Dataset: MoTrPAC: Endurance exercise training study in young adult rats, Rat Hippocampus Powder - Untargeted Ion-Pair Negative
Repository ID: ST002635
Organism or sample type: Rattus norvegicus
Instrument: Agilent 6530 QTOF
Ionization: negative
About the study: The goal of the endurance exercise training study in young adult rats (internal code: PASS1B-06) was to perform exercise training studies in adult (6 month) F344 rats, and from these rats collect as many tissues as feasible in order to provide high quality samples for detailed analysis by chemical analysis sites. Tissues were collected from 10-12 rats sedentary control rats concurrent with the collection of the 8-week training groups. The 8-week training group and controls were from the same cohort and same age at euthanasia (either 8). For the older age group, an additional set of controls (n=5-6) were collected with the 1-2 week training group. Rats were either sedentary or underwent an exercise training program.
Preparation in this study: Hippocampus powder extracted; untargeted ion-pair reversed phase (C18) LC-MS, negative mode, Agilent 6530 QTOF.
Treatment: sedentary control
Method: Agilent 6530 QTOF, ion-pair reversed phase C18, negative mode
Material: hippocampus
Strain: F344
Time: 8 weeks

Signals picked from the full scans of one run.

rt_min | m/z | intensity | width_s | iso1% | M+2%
9.58 | 673.054 | 1.4e3 | 4 | - | -
9.58 | 831.074 | 1.0e3 | 6 | - | -
9.60 | 415.097 | 1.9e3 | 6 | - | -
9.60 | 612.146 | 1.9e3 | 15 | - | -
9.60 | 1193.115 | 1.5e3 | 3 | - | -
9.60 | 610.058 | 1.5e3 | 8 | - | -
9.60 | 675.060 | 1.5e3 | 6 | - | -
9.60 | 450.030 | 1.0e3 | 9 | - | -
9.60 | 218.067 | 9.6e2 | 6 | - | -
9.61 | 974.108 | 2.2e3 | 4 | - | -
9.61 | 498.105 | 2.2e3 | 8 | - | -
9.61 | 1147.147 | 2.1e3 | 5 | 56 | -
9.61 | 1169.127 | 1.9e3 | 5 | - | -
9.61 | 927.108 | 1.2e3 | 12 | - | -
9.61 | 1191.107 | 1.0e3 | 8 | - | -
9.63 | 497.102 | 4.1e3 | 7 | - | -
9.63 | 665.023 | 3.0e3 | 8 | - | -
9.63 | 1183.082 | 2.2e3 | 6 | 64 | -
9.63 | 645.048 | 1.3e3 | 7 | - | -
9.63 | 996.086 | 1.2e3 | 6 | 49 | -
9.63 | 659.111 | 1.1e3 | 7 | - | -
9.63 | 1170.215 | 1.1e3 | 6 | - | -
9.63 | 1177.072 | 1.1e3 | 5 | - | -
9.63 | 906.125 | 1.1e3 | 11 | - | -
9.63 | 1192.195 | 1.0e3 | 5 | 79 | -
9.63 | 1056.168 | 1.0e3 | 8 | 105 | -
9.63 | 750.004 | 1.0e3 | 7 | - | -
9.63 | 404.149 | 9.6e2 | 9 | - | -
9.65 | 834.088 | 3.6e3 | 5 | 34 | 19
9.65 | 810.051 | 2.8e3 | 6 | - | -
9.65 | 856.071 | 2.7e3 | 6 | - | -
9.65 | 1084.090 | 2.2e3 | 6 | - | -
9.65 | 832.033 | 2.0e3 | 5 | 28 | -
9.65 | 662.049 | 1.7e3 | 6 | - | -
9.65 | 1106.072 | 1.6e3 | 5 | - | -
9.65 | 878.049 | 1.4e3 | 6 | - | -
9.65 | 963.151 | 1.3e3 | 5 | - | -
9.65 | 961.084 | 1.2e3 | 8 | - | -
9.65 | 1078.155 | 1.0e3 | 7 | - | -
9.65 | 709.032 | 9.8e2 | 6 | - | -
9.65 | 905.131 | 9.5e2 | 13 | - | -
9.66 | 207.015 | 4.2e3 | 8 | - | -
9.66 | 687.050 | 3.8e3 | 7 | - | -
9.66 | 138.971 | 2.4e3 | 5 | - | -
9.66 | 939.105 | 1.8e3 | 6 | 45 | 34
9.66 | 917.124 | 1.5e3 | 6 | - | -
9.66 | 275.018 | 1.4e3 | 5 | - | -
9.66 | 955.972 | 1.4e3 | 23 | - | -
9.66 | 591.093 | 1.2e3 | 9 | - | -
9.66 | 639.044 | 9.9e2 | 6 | - | -
9.66 | 1039.036 | 9.8e2 | 6 | - | -
9.68 | 135.030 | 2.6e3 | 8 | - | -
9.68 | 1108.089 | 2.5e3 | 6 | 36 | -
9.68 | 672.021 | 2.4e3 | 7 | 32 | -
9.68 | 968.041 | 1.9e3 | 4 | - | -
9.68 | 1130.076 | 1.8e3 | 6 | 46 | 28
9.68 | 801.077 | 1.8e3 | 6 | - | -
9.68 | 1033.989 | 1.5e3 | 23 | - | -
9.68 | 740.023 | 1.4e3 | 7 | - | -
9.68 | 1152.043 | 1.4e3 | 5 | - | -
9.68 | 823.059 | 1.2e3 | 6 | - | -
9.68 | 1067.033 | 1.1e3 | 9 | - | -
9.68 | 715.990 | 1.1e3 | 6 | - | -
9.68 | 1061.018 | 1.1e3 | 4 | 66 | -
9.68 | 990.027 | 9.6e2 | 4 | - | -
9.70 | 962.067 | 2.8e3 | 5 | - | -
9.70 | 463.999 | 2.5e3 | 6 | - | -
9.70 | 1040.043 | 2.1e3 | 22 | - | -
9.70 | 718.042 | 2.0e3 | 7 | 56 | -
9.70 | 694.000 | 1.4e3 | 5 | - | -
9.70 | 811.062 | 1.1e3 | 8 | 66 | -
9.70 | 1006.028 | 1.0e3 | 6 | - | -
9.71 | 929.006 | 3.1e3 | 5 | - | -
9.71 | 868.003 | 2.9e3 | 6 | - | -
9.71 | 526.995 | 2.2e3 | 8 | - | -
9.71 | 889.985 | 1.6e3 | 4 | - | -
9.71 | 950.993 | 9.8e2 | 6 | - | -
9.73 | 504.078 | 2.6e3 | 7 | - | -
9.73 | 678.097 | 2.3e3 | 7 | - | -
9.73 | 682.129 | 2.0e3 | 17 | - | -
9.73 | 628.011 | 1.3e3 | 5 | - | -
9.73 | 766.042 | 1.1e3 | 5 | - | -
9.73 | 424.979 | 1.1e3 | 5 | - | -
9.75 | 195.993 | 2.9e3 | 7 | - | -
9.75 | 184.986 | 1.5e3 | 6 | - | -
9.75 | 124.008 | 1.5e3 | 5 | - | -
9.75 | 160.044 | 1.4e3 | 6 | - | -
9.75 | 119.036 | 1.2e3 | 7 | - | -
9.75 | 678.021 | 1.0e3 | 12 | 70 | -
9.76 | 59.015 | 2.0e3 | 8 | - | -
9.76 | 381.986 | 1.5e3 | 5 | - | -
9.76 | 928.063 | 1.5e3 | 6 | - | -
9.76 | 792.129 | 1.1e3 | 12 | - | -
9.78 | 61.990 | 3.9e3 | 12 | - | -
9.78 | 1185.091 | 3.3e3 | 6 | 50 | 19
9.78 | 827.045 | 2.3e3 | 7 | - | -
9.78 | 1146.069 | 1.5e3 | 4 | - | -
9.78 | 369.276 | 1.3e3 | 9 | - | -
9.78 | 282.954 | 1.1e3 | 6 | - | -
9.78 | 659.933 | 9.6e2 | 4 | - | -
9.80 | 959.984 | 3.1e3 | 6 | 30 | -
9.80 | 938.001 | 2.2e3 | 4 | - | -
9.80 | 539.984 | 2.0e3 | 5 | - | -
9.80 | 884.003 | 1.9e3 | 4 | - | -
9.80 | 1009.989 | 1.1e3 | 5 | - | -
9.81 | 882.035 | 4.1e3 | 4 | 27 | -
9.81 | 191.019 | 1.1e3 | 8 | - | -
9.83 | 806.048 | 3.5e3 | 4 | 54 | -
9.83 | 696.144 | 3.1e3 | 8 | 30 | -
9.83 | 1107.141 | 3.0e3 | 6 | 51 | 34
9.83 | 1180.031 | 1.3e3 | 6 | - | -
9.83 | 1102.078 | 1.2e3 | 4 | - | -
9.83 | 850.106 | 1.0e3 | 4 | - | -
9.85 | 1146.045 | 4.0e3 | 4 | 27 | -
9.85 | 1104.044 | 2.7e3 | 6 | 42 | -
9.85 | 768.102 | 2.1e3 | 4 | - | -
9.85 | 1070.060 | 1.8e3 | 4 | - | -
9.85 | 1045.141 | 1.2e3 | 4 | - | -
9.85 | 662.102 | 9.9e2 | 4 | - | -
9.86 | 641.204 | 1.9e3 | 4 | - | -
9.86 | 1042.058 | 1.5e3 | 4 | - | -
9.88 | 1108.019 | 1.1e3 | 7 | - | -
9.91 | 1062.875 | 3.7e3 | 6 | - | -
9.91 | 1081.990 | 2.4e3 | 5 | - | -
9.91 | 1169.015 | 1.3e3 | 9 | - | -
9.91 | 1146.969 | 1.2e3 | 7 | - | -
9.93 | 1042.993 | 9.5e2 | 5 | - | -
9.96 | 1158.929 | 1.2e3 | 6 | - | -
9.98 | 1022.951 | 1.3e3 | 7 | - | -
10.00 | 670.959 | 2.1e3 | 4 | - | -
10.00 | 513.006 | 1.6e3 | 4 | - | -
10.00 | 1111.014 | 1.5e3 | 4 | - | -
10.00 | 1131.967 | 1.4e3 | 4 | - | -
10.00 | 810.980 | 1.1e3 | 8 | - | -
10.00 | 1198.017 | 1.0e3 | 4 | - | -
10.00 | 1023.984 | 9.6e2 | 7 | - | -
10.01 | 405.028 | 1.9e3 | 6 | - | -
10.01 | 898.011 | 1.7e3 | 5 | - | -
10.01 | 518.084 | 1.2e3 | 6 | - | -
10.01 | 697.180 | 1.0e3 | 4 | - | -
10.01 | 673.970 | 9.5e2 | 6 | - | -
10.03 | 662.011 | 3.3e3 | 4 | - | -
10.03 | 1038.172 | 9.9e2 | 5 | - | -
10.05 | 594.005 | 1.3e3 | 5 | - | -
10.05 | 674.081 | 1.2e3 | 10 | 70 | -
10.05 | 683.995 | 1.1e3 | 6 | - | -
10.06 | 612.147 | 1.4e3 | 28 | - | -
10.08 | 684.139 | 1.7e3 | 3 | - | -
10.08 | 604.106 | 1.5e3 | 7 | 54 | -
10.08 | 742.067 | 1.2e3 | 10 | - | -
10.10 | 720.143 | 2.3e3 | 10 | 40 | -
10.13 | 611.145 | 3.4e3 | 29 | - | -
10.20 | 404.132 | 3.6e3 | 6 | 24 | -
10.20 | 722.950 | 2.2e3 | 6 | - | -
10.20 | 766.109 | 2.1e3 | 5 | 17 | -
10.20 | 1040.962 | 1.9e3 | 5 | - | -
10.20 | 1062.945 | 1.3e3 | 4 | - | -
10.20 | 867.966 | 1.0e3 | 10 | - | -
10.21 | 390.117 | 1.3e3 | 6 | - | -
10.21 | 744.127 | 1.3e3 | 6 | - | -
10.21 | 1018.979 | 1.2e3 | 3 | - | -
10.21 | 845.987 | 1.1e3 | 8 | - | -
10.21 | 426.111 | 1.1e3 | 7 | - | -
10.23 | 784.150 | 1.6e3 | 7 | - | -
10.25 | 748.154 | 1.4e3 | 7 | - | -
10.26 | 726.171 | 3.3e3 | 6 | 28 | -
10.26 | 435.138 | 1.5e3 | 7 | - | -
10.26 | 633.125 | 1.4e3 | 10 | - | -
10.26 | 784.069 | 9.7e2 | 4 | - | -
10.28 | 217.066 | 2.6e3 | 7 | - | -
10.28 | 444.070 | 1.7e3 | 7 | - | -
10.28 | 457.119 | 1.3e3 | 8 | - | -
10.28 | 299.068 | 1.2e3 | 7 | - | -
10.28 | 442.016 | 1.2e3 | 20 | - | -
10.28 | 689.159 | 1.2e3 | 7 | 62 | -
10.30 | 302.043 | 1.5e3 | 7 | - | -
10.30 | 387.023 | 1.2e3 | 6 | - | -
10.31 | 909.378 | 2.5e3 | 8 | 50 | 24
10.31 | 1093.194 | 1.1e3 | 6 | - | -
10.33 | 1071.213 | 1.8e3 | 7 | 46 | -
10.33 | 984.996 | 1.2e3 | 50 | - | -
10.35 | 705.148 | 2.6e3 | 7 | 43 | -
10.35 | 734.158 | 1.5e3 | 19 | - | -
10.35 | 890.290 | 9.6e2 | 8 | - | -
10.36 | 711.108 | 2.0e3 | 8 | 40 | 33
10.36 | 774.077 | 1.9e3 | 7 | - | -
10.36 | 572.219 | 1.8e3 | 8 | 58 | -
10.36 | 802.060 | 1.3e3 | 9 | - | -
10.36 | 796.053 | 1.2e3 | 4 | - | -
10.36 | 517.001 | 1.2e3 | 8 | - | -
10.38 | 410.043 | 3.8e3 | 8 | 14 | -
10.38 | 665.063 | 3.0e3 | 7 | - | -
10.38 | 752.096 | 2.8e3 | 7 | 45 | -
10.38 | 717.085 | 2.4e3 | 6 | 26 | -
10.38 | 643.079 | 2.2e3 | 6 | - | -
10.38 | 1100.147 | 1.7e3 | 6 | 41 | -
10.38 | 1031.221 | 1.6e3 | 7 | - | -
10.38 | 1016.164 | 1.4e3 | 6 | 58 | -
10.38 | 432.024 | 1.2e3 | 9 | - | -
10.38 | 1065.139 | 1.2e3 | 5 | - | -
10.38 | 1044.157 | 1.2e3 | 7 | 43 | -
10.38 | 771.094 | 1.2e3 | 8 | - | -
10.38 | 854.040 | 1.1e3 | 7 | - | -
10.40 | 941.213 | 3.9e3 | 4 | 43 | -
10.40 | 650.147 | 3.9e3 | 6 | - | -
10.40 | 963.195 | 2.4e3 | 5 | - | -
10.40 | 637.123 | 2.0e3 | 6 | - | -
10.40 | 401.056 | 1.7e3 | 8 | - | -
10.40 | 1037.155 | 1.5e3 | 7 | - | -
10.40 | 429.049 | 1.3e3 | 6 | - | -
10.40 | 985.174 | 1.3e3 | 7 | - | -
10.40 | 1180.117 | 1.2e3 | 6 | 90 | -
10.40 | 550.109 | 1.2e3 | 6 | - | -
10.40 | 1174.133 | 1.1e3 | 8 | - | -
10.40 | 1059.143 | 1.1e3 | 9 | - | -
10.40 | 1119.149 | 9.8e2 | 6 | - | -
10.41 | 403.009 | 4.2e3 | 10 | - | -
10.41 | 347.048 | 3.9e3 | 7 | 24 | -
10.41 | 1078.167 | 3.6e3 | 6 | 44 | -
10.41 | 1056.185 | 3.5e3 | 6 | 42 | -
10.41 | 1075.184 | 3.3e3 | 6 | 42 | -
10.41 | 727.132 | 3.3e3 | 6 | - | -
10.41 | 949.211 | 3.2e3 | 6 | 34 | -
10.41 | 749.113 | 3.1e3 | 7 | 42 | -
10.41 | 933.245 | 3.1e3 | 5 | - | -
10.41 | 146.046 | 2.7e3 | 8 | - | -
10.41 | 128.036 | 2.7e3 | 6 | - | -
10.41 | 96.010 | 2.4e3 | 6 | - | -
10.41 | 991.135 | 2.4e3 | 5 | - | -
10.41 | 68.245 | 2.4e3 | 7 | - | -
10.41 | 689.089 | 2.2e3 | 5 | - | -
10.41 | 1158.134 | 2.1e3 | 5 | 41 | -
10.41 | 1097.169 | 1.9e3 | 6 | - | -
10.41 | 976.215 | 1.5e3 | 7 | - | -
10.41 | 1094.158 | 1.5e3 | 5 | - | -
10.41 | 226.036 | 1.4e3 | 7 | - | -
10.41 | 1166.458 | 1.4e3 | 5 | 50 | -
10.41 | 998.199 | 1.4e3 | 6 | - | -
10.41 | 812.150 | 1.4e3 | 7 | 56 | -
10.41 | 798.339 | 1.4e3 | 4 | - | -
10.41 | 1053.201 | 1.3e3 | 7 | - | -
10.41 | 626.143 | 1.2e3 | 7 | - | -
10.41 | 613.144 | 1.1e3 | 29 | - | -
10.41 | 862.370 | 1.1e3 | 7 | 76 | -
10.41 | 95.539 | 1.0e3 | 4 | - | -
10.41 | 423.036 | 1.0e3 | 6 | - | -
10.41 | 853.162 | 9.5e2 | 8 | - | -
10.43 | 790.168 | 3.9e3 | 8 | 39 | 35
10.43 | 730.112 | 3.0e3 | 7 | 36 | -
10.43 | 832.061 | 3.0e3 | 7 | 32 | -
10.43 | 68.162 | 2.6e3 | 6 | - | -
10.43 | 1015.161 | 2.2e3 | 7 | - | -
10.43 | 68.328 | 2.2e3 | 5 | - | -
10.43 | 68.078 | 2.0e3 | 6 | - | -
10.43 | 1188.443 | 1.9e3 | 6 | 74 | -
10.43 | 848.059 | 1.8e3 | 7 | 36 | -
10.43 | 845.136 | 1.5e3 | 7 | 42 | -
10.43 | 840.387 | 1.2e3 | 7 | - | -
10.43 | 806.369 | 1.1e3 | 5 | - | -
10.43 | 95.158 | 1.1e3 | 5 | - | -
10.43 | 1138.221 | 9.9e2 | 4 | - | -
10.43 | 95.349 | 9.9e2 | 6 | - | -
10.45 | 823.153 | 2.8e3 | 6 | 40 | 29
10.45 | 68.410 | 1.5e3 | 6 | - | -
10.46 | 743.030 | 1.3e3 | 9 | 37 | 69
10.46 | 404.013 | 1.1e3 | 11 | - | -
10.48 | 1136.192 | 4.0e3 | 4 | 38 | -
10.48 | 1013.177 | 2.4e3 | 6 | - | -
10.48 | 587.097 | 1.7e3 | 9 | - | -
10.48 | 1159.172 | 9.5e2 | 4 | - | -
10.51 | 693.189 | 3.7e3 | 5 | 34 | 16
10.51 | 832.102 | 3.3e3 | 4 | - | -
10.51 | 191.020 | 2.2e3 | 7 | - | -
10.51 | 237.007 | 2.0e3 | 4 | - | -
10.51 | 709.090 | 1.7e3 | 7 | 44 | -
10.51 | 671.205 | 1.4e3 | 5 | - | -
10.51 | 653.230 | 1.0e3 | 6 | - | -
10.51 | 778.163 | 9.6e2 | 4 | - | -
10.51 | 1172.163 | 9.4e2 | 7 | - | -
10.53 | 830.188 | 3.1e3 | 5 | 47 | -
10.53 | 854.099 | 1.8e3 | 7 | - | -
10.55 | 445.059 | 4.3e3 | 7 | 43 | -
10.55 | 795.260 | 4.3e3 | 5 | 45 | 32
10.55 | 991.085 | 3.9e3 | 6 | 53 | -
10.55 | 509.140 | 3.2e3 | 8 | - | -
10.55 | 1081.382 | 2.5e3 | 5 | 51 | -
10.55 | 695.282 | 2.3e3 | 7 | 32 | -
10.55 | 654.004 | 2.2e3 | 7 | - | -
10.55 | 1013.064 | 2.1e3 | 6 | 65 | -
10.55 | 692.195 | 1.4e3 | 8 | - | -
10.55 | 506.027 | 1.3e3 | 8 | - | -
10.55 | 896.122 | 1.3e3 | 4 | - | -
10.55 | 675.987 | 1.0e3 | 6 | - | -
10.56 | 569.026 | 3.6e3 | 6 | 22 | -
10.56 | 874.153 | 2.8e3 | 5 | 30 | -
10.56 | 937.148 | 2.2e3 | 5 | 42 | -
10.56 | 798.235 | 2.1e3 | 7 | 63 | -
10.56 | 665.154 | 1.7e3 | 13 | - | -
10.56 | 515.088 | 1.7e3 | 5 | - | -
10.56 | 892.117 | 1.3e3 | 15 | - | -
10.56 | 738.982 | 1.3e3 | 6 | - | -
10.56 | 600.066 | 1.3e3 | 5 | - | -
10.56 | 959.133 | 1.1e3 | 5 | 88 | -
10.56 | 1129.084 | 1.1e3 | 4 | - | -
10.56 | 760.964 | 1.1e3 | 6 | - | -
10.56 | 883.211 | 1.1e3 | 5 | - | -
10.56 | 685.044 | 9.7e2 | 4 | - | -
10.58 | 512.116 | 1.8e3 | 7 | - | -
10.58 | 591.142 | 1.4e3 | 7 | - | -
10.58 | 594.117 | 1.1e3 | 5 | - | -
10.60 | 410.145 | 1.4e3 | 5 | - | -
10.61 | 686.034 | 1.4e3 | 8 | - | -
10.61 | 1086.063 | 1.1e3 | 4 | - | -
10.63 | 622.991 | 4.1e3 | 6 | 18 | -
10.63 | 707.969 | 2.3e3 | 7 | - | -
10.63 | 792.946 | 1.6e3 | 7 | - | -
10.63 | 685.984 | 1.6e3 | 7 | - | -
10.63 | 850.109 | 1.1e3 | 11 | - | -
10.63 | 729.997 | 1.1e3 | 7 | - | -
10.65 | 708.124 | 3.0e3 | 7 | - | -
10.65 | 793.099 | 1.8e3 | 8 | - | -
10.65 | 521.983 | 1.7e3 | 9 | - | -
10.65 | 877.924 | 1.3e3 | 5 | - | -
10.65 | 962.902 | 1.0e3 | 6 | - | -
10.66 | 854.081 | 1.0e3 | 9 | - | -
10.66 | 833.103 | 9.9e2 | 7 | - | -
10.68 | 771.069 | 1.0e3 | 8 | - | -
10.70 | 1035.174 | 4.2e3 | 7 | 58 | 23
10.70 | 497.065 | 1.8e3 | 8 | - | -
10.70 | 645.007 | 1.1e3 | 7 | - | -
10.71 | 910.119 | 1.2e3 | 5 | - | -
10.71 | 976.086 | 1.2e3 | 8 | - | -
10.71 | 533.174 | 1.0e3 | 6 | - | -
10.73 | 1057.155 | 3.3e3 | 7 | 47 | -
10.73 | 891.109 | 2.7e3 | 7 | - | -
10.73 | 828.112 | 2.6e3 | 6 | 47 | -
10.73 | 869.126 | 1.9e3 | 7 | 43 | -
10.73 | 1061.065 | 1.2e3 | 6 | - | -
10.73 | 913.094 | 9.8e2 | 5 | - | -
10.75 | 621.038 | 2.9e3 | 8 | - | -
10.80 | 638.031 | 2.7e3 | 7 | 24 | -
10.80 | 751.042 | 2.1e3 | 3 | 21 | -
10.80 | 191.019 | 1.5e3 | 4 | - | -
10.80 | 1072.109 | 1.4e3 | 8 | - | -
10.80 | 1149.181 | 1.2e3 | 4 | 41 | -
10.80 | 1128.200 | 1.0e3 | 7 | - | -
10.81 | 707.077 | 3.6e3 | 6 | 47 | -
10.81 | 1028.148 | 3.3e3 | 5 | 48 | -
10.81 | 302.052 | 2.4e3 | 6 | - | -
10.81 | 729.060 | 2.3e3 | 7 | 29 | -
10.81 | 1050.130 | 2.0e3 | 5 | 68 | -
10.81 | 419.989 | 1.5e3 | 5 | - | -
10.81 | 775.177 | 9.7e2 | 5 | - | -
10.83 | 1192.090 | 3.8e3 | 6 | 38 | 20
10.83 | 432.125 | 2.4e3 | 5 | - | -
10.83 | 1006.164 | 2.3e3 | 5 | 49 | -
10.83 | 342.045 | 2.0e3 | 8 | - | -
10.83 | 1170.105 | 1.4e3 | 6 | - | -
10.83 | 879.971 | 1.1e3 | 6 | - | -
10.85 | 893.003 | 3.4e3 | 9 | 36 | -
10.85 | 755.073 | 1.9e3 | 7 | 39 | -
10.85 | 549.952 | 1.5e3 | 12 | - | -
10.85 | 827.058 | 1.2e3 | 7 | - | -
10.85 | 561.906 | 1.0e3 | 5 | - | -
10.85 | 558.900 | 9.9e2 | 10 | - | -
10.86 | 1034.967 | 3.6e3 | 6 | 30 | 15
10.86 | 1012.982 | 3.0e3 | 6 | 31 | -
10.86 | 1056.947 | 2.0e3 | 5 | 34 | -
10.86 | 914.987 | 1.9e3 | 9 | 39 | -
10.88 | 1078.930 | 1.4e3 | 5 | - | -
10.88 | 728.153 | 1.0e3 | 7 | - | -
10.90 | 634.930 | 1.4e3 | 9 | - | -
10.90 | 719.907 | 9.5e2 | 10 | - | -
10.91 | 612.947 | 1.7e3 | 16 | - | -
10.91 | 727.156 | 1.1e3 | 6 | - | -
10.93 | 804.887 | 9.9e2 | 9 | - | -
10.93 | 755.129 | 9.4e2 | 4 | - | -
10.95 | 885.112 | 1.4e3 | 8 | 43 | -
10.95 | 790.161 | 1.2e3 | 7 | 52 | -
10.95 | 812.145 | 9.5e2 | 8 | - | -
10.96 | 652.047 | 3.8e3 | 7 | 25 | -
10.96 | 768.183 | 2.7e3 | 6 | 33 | -
10.98 | 674.028 | 1.2e3 | 7 | - | -
11.05 | 663.045 | 1.0e3 | 6 | - | -
11.13 | 683.128 | 1.1e3 | 8 | - | -
11.13 | 462.191 | 9.9e2 | 10 | - | -
11.19 | 459.193 | 1.0e3 | 9 | - | -
11.21 | 178.977 | 3.2e3 | 7 | - | -
11.21 | 194.989 | 2.8e3 | 9 | - | -
11.21 | 130.993 | 1.7e3 | 6 | - | -
11.23 | 443.183 | 2.1e3 | 7 | - | -
11.23 | 115.921 | 1.7e3 | 8 | - | -
11.23 | 84.991 | 1.6e3 | 11 | - | -
11.23 | 241.010 | 1.5e3 | 5 | - | -
11.24 | 327.197 | 2.5e3 | 14 | - | -
11.24 | 1168.049 | 1.0e3 | 8 | 49 | 50
11.24 | 161.914 | 9.8e2 | 11 | - | -
11.26 | 1146.071 | 3.1e3 | 11 | 65 | 30
11.26 | 1127.097 | 2.7e3 | 6 | 35 | 54
11.26 | 377.192 | 1.2e3 | 10 | - | -
